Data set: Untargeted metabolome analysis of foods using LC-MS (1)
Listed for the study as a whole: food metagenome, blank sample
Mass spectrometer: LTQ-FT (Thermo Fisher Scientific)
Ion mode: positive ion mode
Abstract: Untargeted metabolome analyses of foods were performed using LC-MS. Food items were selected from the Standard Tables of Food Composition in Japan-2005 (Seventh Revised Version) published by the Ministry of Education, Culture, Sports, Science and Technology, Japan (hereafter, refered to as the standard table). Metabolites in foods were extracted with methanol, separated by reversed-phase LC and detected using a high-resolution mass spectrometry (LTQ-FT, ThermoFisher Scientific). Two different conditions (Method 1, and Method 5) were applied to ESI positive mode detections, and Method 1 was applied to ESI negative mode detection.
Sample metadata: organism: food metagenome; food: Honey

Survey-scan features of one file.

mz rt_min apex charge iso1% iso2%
424.961 13.52 1.8e5 - - -
394.608 13.52 1.8e5 - - -
635.228 13.52 1.7e5 - - -
668.240 13.52 1.7e5 - - -
504.207 13.52 1.5e5 - - -
624.213 13.52 1.4e5 1 32 -
846.065 13.52 1.4e5 - - -
839.162 13.52 1.4e5 - - -
728.259 13.52 1.3e5 - - -
460.375 13.52 1.3e5 - - -
502.225 13.52 1.2e5 - - -
920.735 13.52 1.2e5 - - -
1343.877 13.52 1.1e5 - - -
450.503 13.52 9.6e4 - - -
698.213 13.52 9.4e4 - - -
481.776 13.52 8.7e4 - - -
240.108 13.52 8.6e4 - - -
561.632 13.52 8.6e4 - - -
758.271 13.52 8.3e4 - - -
326.123 13.52 8.3e4 - - -
473.176 13.54 9.6e5 1 17 -
462.160 13.54 8.4e5 1 18 -
566.207 13.54 6.9e5 1 19 -
488.176 13.54 5.3e5 1 18 -
434.165 13.54 3.5e5 - - -
843.093 13.54 3.3e5 - - -
182.081 13.54 2.8e5 - - -
614.736 13.54 2.7e5 - - -
612.644 13.54 2.5e5 - - -
1124.107 13.54 2.2e5 - - -
404.155 13.54 2.1e5 - - -
182.080 13.54 2.0e5 - - -
675.746 13.54 1.8e5 - - -
490.192 13.54 1.6e5 - - -
383.145 13.54 1.3e5 - - -
615.787 13.54 1.3e5 - - -
1104.879 13.54 1.2e5 - - -
522.181 13.54 1.1e5 - - -
845.073 13.54 1.0e5 - - -
456.207 13.54 9.7e4 - - -
424.978 13.54 8.9e4 - - -
345.202 13.54 8.8e4 - - -
519.959 13.54 8.6e4 - - -
529.202 13.54 8.2e4 - - -
362.144 13.57 2.6e6 1 14 -
686.250 13.57 6.7e5 1 36 -
789.218 13.57 2.2e5 - - -
967.413 13.57 2.2e5 - - -
677.017 13.57 2.0e5 - - -
519.209 13.57 1.9e5 1 38 -
562.070 13.57 1.9e5 - - -
481.132 13.57 1.5e5 - - -
610.565 13.57 1.5e5 - - -
424.971 13.57 1.4e5 - - -
562.509 13.57 1.0e5 - - -
676.208 13.57 1.0e5 - - -
652.244 13.57 1.0e5 - - -
479.850 13.57 9.8e4 - - -
848.301 13.57 9.5e4 1 51 -
297.118 13.57 9.5e4 - - -
1129.396 13.57 8.7e4 - - -
524.197 13.59 1.5e6 1 22 -
294.154 13.59 2.0e5 - - -
516.971 13.59 1.5e5 - - -
847.061 13.59 1.4e5 - - -
518.461 13.59 1.0e5 - - -
518.835 13.59 9.9e4 - - -
613.689 13.59 9.6e4 - - -
325.107 13.62 2.7e5 - - -
279.107 13.62 1.3e5 - - -
367.123 13.62 1.2e5 - - -
483.719 13.62 1.0e5 - - -
559.449 13.62 8.8e4 - - -
290.095 13.62 8.1e4 - - -
357.139 13.64 5.6e5 1 14 -
295.102 13.64 3.5e5 - - -
690.540 13.64 2.6e5 - - -
613.815 13.64 2.6e5 - - -
457.155 13.64 2.6e5 1 33 -
552.435 13.64 1.9e5 - - -
789.183 13.64 1.9e5 - - -
424.953 13.64 1.4e5 - - -
394.600 13.64 1.4e5 - - -
470.158 13.64 1.4e5 - - -
339.128 13.64 1.2e5 - - -
309.118 13.64 1.2e5 - - -
920.710 13.64 1.1e5 - - -
502.215 13.64 1.0e5 - - -
460.365 13.64 9.7e4 - - -
589.197 13.64 9.6e4 - - -
1104.841 13.64 9.1e4 - - -
690.527 13.66 2.3e5 - - -
552.426 13.66 1.4e5 - - -
552.452 13.69 1.3e5 - - -
613.849 13.74 1.1e5 - - -
355.123 13.74 9.2e4 - - -
502.223 13.76 8.9e4 - - -
433.134 13.79 8.2e4 - - -
360.150 13.79 8.2e4 - - -
204.086 13.81 2.0e5 - - -
